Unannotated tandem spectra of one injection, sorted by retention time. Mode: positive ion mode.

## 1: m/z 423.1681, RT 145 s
71.0489 (12), 79.0215 (38), 83.0477 (15), 85.0655 (52), 93.0335 (9), 95.0467 (13), 111.0435 (96), 112.0467 (8), 113.0592 (100), 129.0533 (22), 131.0655 (9), 197.0827 (24), 199.0948 (44), 215.0881 (15), 241.1054 (11), 283.1155 (8), 327.1439 (22), 345.1529 (17)

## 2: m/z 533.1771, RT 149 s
111.0436 (9), 185.0039 (6), 203.0218 (14), 221.0324 (24), 295.0486 (5), 313.0612 (7), 331.0678 (27), 362.1131 (100), 363.1136 (9), 399.0928 (10)

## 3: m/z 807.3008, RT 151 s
283.0779 (66), 284.0824 (7), 285.0900 (7), 421.1435 (4), 465.1735 (100), 466.1759 (18), 467.1870 (7)

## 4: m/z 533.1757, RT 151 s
83.0317 (6), 87.0443 (7), 129.0547 (6), 135.0786 (11), 137.0812 (6), 137.9178 (6), 185.0120 (13), 193.0492 (19), 203.0190 (11), 221.0231 (10), 235.0970 (12), 289.0596 (9), 319.0967 (8), 331.0690 (28), 362.1121 (100), 399.0896 (18), 441.0509 (7), 509.1376 (8)

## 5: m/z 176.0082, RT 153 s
86.0044 (37), 95.0091 (100), 95.0666 (5), 95.9981 (12), 96.9996 (6), 104.0135 (31), 116.0053 (15), 125.0098 (25)

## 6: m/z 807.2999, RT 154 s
111.0432 (5), 283.0781 (17), 285.0929 (9), 365.1181 (4), 367.1399 (5), 465.1711 (100), 466.1805 (23), 467.1812 (5)

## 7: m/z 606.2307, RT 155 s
193.0490 (27), 235.0952 (100), 236.1008 (14), 372.1389 (14)

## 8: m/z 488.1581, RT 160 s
205.0863 (5), 235.0955 (5), 248.0512 (29), 255.0596 (8), 256.0654 (12), 257.0559 (24), 263.0748 (30), 272.0810 (28), 295.0466 (7), 313.0582 (9), 371.1151 (100), 372.1189 (8)

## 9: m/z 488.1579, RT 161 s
192.0387 (5), 205.0843 (5), 235.0979 (4), 248.0513 (47), 255.0583 (10), 256.0647 (19), 257.0570 (35), 263.0759 (32), 272.0807 (33), 295.0464 (10), 297.0250 (4), 313.0590 (10), 371.1153 (100), 372.1206 (8)

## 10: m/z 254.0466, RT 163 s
95.0136 (28), 116.0038 (36), 116.9694 (31), 129.0398 (29), 138.0156 (81), 142.0305 (47), 144.0281 (53), 148.9493 (26), 149.0181 (58), 151.0312 (43), 156.0225 (48), 157.0339 (47), 159.0231 (25), 165.0296 (100), 179.0165 (36), 185.0380 (44), 186.0254 (75), 194.0442 (82)

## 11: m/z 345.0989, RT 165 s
108.0479 (4), 149.0607 (15), 162.0680 (5), 163.1133 (4), 165.0554 (7), 167.0687 (4), 173.0969 (5), 177.0544 (4), 179.0728 (5), 189.0555 (10), 191.1058 (7), 204.0789 (13), 219.0996 (84), 220.1030 (9), 237.1106 (100), 238.1122 (7), 252.0654 (4), 328.1142 (7)

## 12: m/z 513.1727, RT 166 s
292.0708 (12), 307.0952 (25), 317.0814 (8), 320.0665 (9), 331.0607 (5), 332.0691 (13), 333.0734 (5), 335.0872 (20), 345.0755 (23), 346.0815 (5), 348.0626 (35), 349.0670 (6), 363.0850 (100), 364.0892 (13), 395.1111 (5)

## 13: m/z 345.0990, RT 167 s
115.0543 (9), 121.0633 (7), 149.0506 (10), 150.0272 (7), 159.0828 (11), 164.0824 (7), 167.0695 (8), 179.0691 (8), 189.0510 (9), 191.1033 (11), 198.0223 (7), 203.0087 (6), 219.0974 (78), 220.1040 (12), 223.0242 (13), 237.1101 (100), 238.1160 (7), 328.1169 (9)

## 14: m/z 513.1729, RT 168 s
292.0715 (22), 306.0888 (5), 307.0947 (24), 317.0787 (7), 319.0605 (8), 320.0695 (10), 332.0663 (17), 333.0717 (5), 335.0898 (32), 336.0925 (4), 345.0761 (26), 346.0760 (5), 348.0612 (53), 349.0669 (8), 363.0853 (100), 364.0879 (18), 395.1143 (6)

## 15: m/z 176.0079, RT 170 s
76.9985 (6), 79.0203 (4), 86.0024 (36), 86.9936 (12), 95.0090 (100), 95.9993 (11), 104.0135 (57), 107.0022 (5), 116.0048 (32), 125.0124 (19), 146.0073 (7)

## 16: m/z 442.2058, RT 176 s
81.0687 (8), 91.0540 (8), 109.1017 (8), 111.0442 (40), 116.0623 (8), 123.0432 (74), 124.0461 (9), 141.0519 (20), 142.0549 (10), 151.0380 (19), 152.0381 (7), 166.0925 (8), 193.0838 (100), 257.0945 (8), 279.1195 (16), 321.1280 (9), 322.1385 (8), 425.1794 (12)

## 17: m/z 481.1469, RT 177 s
294.0906 (32), 307.0950 (41), 317.0751 (43), 320.0657 (26), 321.0701 (36), 322.1130 (42), 331.0940 (41), 334.0865 (30), 335.0922 (59), 336.0904 (36), 349.0667 (52), 349.1056 (43), 350.1101 (45), 351.0828 (33), 363.0854 (100), 363.1240 (47), 364.1227 (49), 381.0987 (33)

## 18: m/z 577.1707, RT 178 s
293.0782 (20), 307.0909 (19), 309.1119 (11), 317.0805 (16), 335.0899 (70), 349.0705 (23), 351.0843 (15), 361.1059 (24), 363.0858 (68), 364.0878 (16), 367.0804 (32), 381.0951 (97), 382.0990 (19), 403.1140 (18), 445.1306 (21), 463.1402 (18), 481.1471 (100), 482.1522 (19)

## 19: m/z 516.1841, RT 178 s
276.0808 (13), 293.0800 (13), 307.0919 (14), 320.0653 (21), 333.0709 (13), 335.0914 (100), 336.0942 (19), 347.0838 (20), 349.0704 (25), 351.0833 (16), 363.0851 (50), 381.0974 (26), 403.1164 (21), 463.1412 (17), 481.1466 (63), 482.1503 (11), 499.1562 (44), 500.1588 (17)

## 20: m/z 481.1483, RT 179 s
277.0836 (21), 279.1002 (16), 289.0839 (16), 292.0632 (14), 293.0826 (16), 303.0994 (22), 307.0870 (22), 317.0805 (18), 320.0653 (15), 333.0742 (17), 335.0894 (100), 349.0706 (21), 361.1046 (15), 363.0868 (42), 363.1208 (34), 364.0767 (17), 381.1035 (25), 445.1236 (14)

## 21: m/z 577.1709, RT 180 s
265.0837 (12), 277.0842 (18), 293.0828 (34), 304.0719 (13), 307.0989 (23), 335.0882 (64), 336.0918 (13), 349.0707 (23), 351.0870 (18), 361.1061 (14), 363.0861 (43), 367.0810 (22), 381.0941 (100), 382.0985 (13), 445.1250 (15), 463.1349 (19), 481.1478 (78), 482.1491 (13)

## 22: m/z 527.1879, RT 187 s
261.0933 (12), 306.0834 (24), 307.0931 (10), 317.0768 (29), 318.0881 (11), 321.1092 (32), 331.0588 (17), 334.0834 (32), 345.0727 (26), 346.0850 (35), 347.0909 (23), 349.1036 (50), 350.1117 (8), 359.0951 (18), 377.1029 (100), 378.1049 (9), 389.1007 (10), 409.1267 (17)

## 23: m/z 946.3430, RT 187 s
317.0658 (12), 328.0565 (11), 331.0823 (7), 334.0902 (9), 336.0988 (33), 337.1048 (22), 343.0806 (53), 344.0798 (7), 349.1008 (30), 350.1077 (11), 361.1068 (13), 379.1180 (100), 380.1189 (12), 383.1121 (8), 401.1217 (76), 402.1265 (11), 421.1286 (14), 435.1497 (10)

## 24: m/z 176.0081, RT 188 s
77.9874 (6), 86.0034 (12), 86.9914 (8), 95.0091 (100), 95.9997 (8), 104.0144 (51), 116.0076 (28), 125.0104 (10), 146.0063 (9)

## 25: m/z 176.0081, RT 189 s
86.0026 (10), 86.9932 (8), 87.9945 (4), 95.0092 (100), 96.0074 (7), 96.9999 (4), 104.0148 (48), 116.0036 (16), 125.0080 (8), 146.0056 (9)

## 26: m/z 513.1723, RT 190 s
276.0751 (12), 277.0803 (14), 305.0809 (12), 307.0959 (10), 317.0770 (12), 319.0979 (12), 333.0769 (14), 335.0891 (33), 336.0953 (7), 347.0868 (16), 348.0956 (7), 349.0700 (14), 363.0907 (11), 365.1050 (20), 377.1018 (100), 378.1040 (14), 389.1010 (30), 390.0994 (7)

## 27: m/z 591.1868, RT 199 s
79.0208 (15), 307.0970 (17), 317.0834 (10), 333.0733 (10), 335.0901 (72), 347.0899 (9), 349.0685 (18), 351.0841 (12), 361.1087 (11), 363.0859 (48), 364.0896 (9), 367.0826 (16), 381.0972 (74), 382.1030 (12), 445.1247 (11), 463.1357 (21), 481.1517 (100), 482.1518 (19)

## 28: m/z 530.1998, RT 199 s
293.0823 (19), 307.0982 (19), 317.0868 (16), 320.0703 (21), 335.0910 (100), 336.0932 (16), 347.0949 (18), 349.0706 (16), 351.0887 (19), 361.1096 (16), 363.0862 (67), 367.0806 (15), 381.0988 (48), 445.1280 (13), 463.1412 (23), 481.1521 (93), 482.1536 (18), 513.1783 (25)

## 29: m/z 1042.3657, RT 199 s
335.0924 (39), 336.0947 (12), 347.0912 (8), 349.0717 (13), 351.0875 (8), 361.1070 (10), 363.0866 (31), 364.0888 (5), 367.0806 (7), 381.0973 (20), 403.1205 (9), 445.1293 (10), 463.1391 (12), 481.1508 (100), 482.1564 (23), 513.1782 (46), 514.1793 (8), 530.2026 (12)

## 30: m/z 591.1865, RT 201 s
79.0195 (14), 97.0647 (13), 291.1053 (11), 293.0800 (16), 307.0935 (32), 335.0921 (58), 345.0758 (12), 349.0778 (16), 351.0790 (19), 361.1090 (16), 363.0850 (51), 367.0858 (15), 381.0970 (35), 382.0997 (19), 403.1188 (16), 437.1256 (11), 463.1417 (20), 481.1528 (100)

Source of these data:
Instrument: Maxis II HD Bruker q-TOF
Run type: standard
Material: (2R)-5-methoxy-2-methyl-2,3,8,9-tetrahydrofuro[2,3-h]chromen-4-one
Title: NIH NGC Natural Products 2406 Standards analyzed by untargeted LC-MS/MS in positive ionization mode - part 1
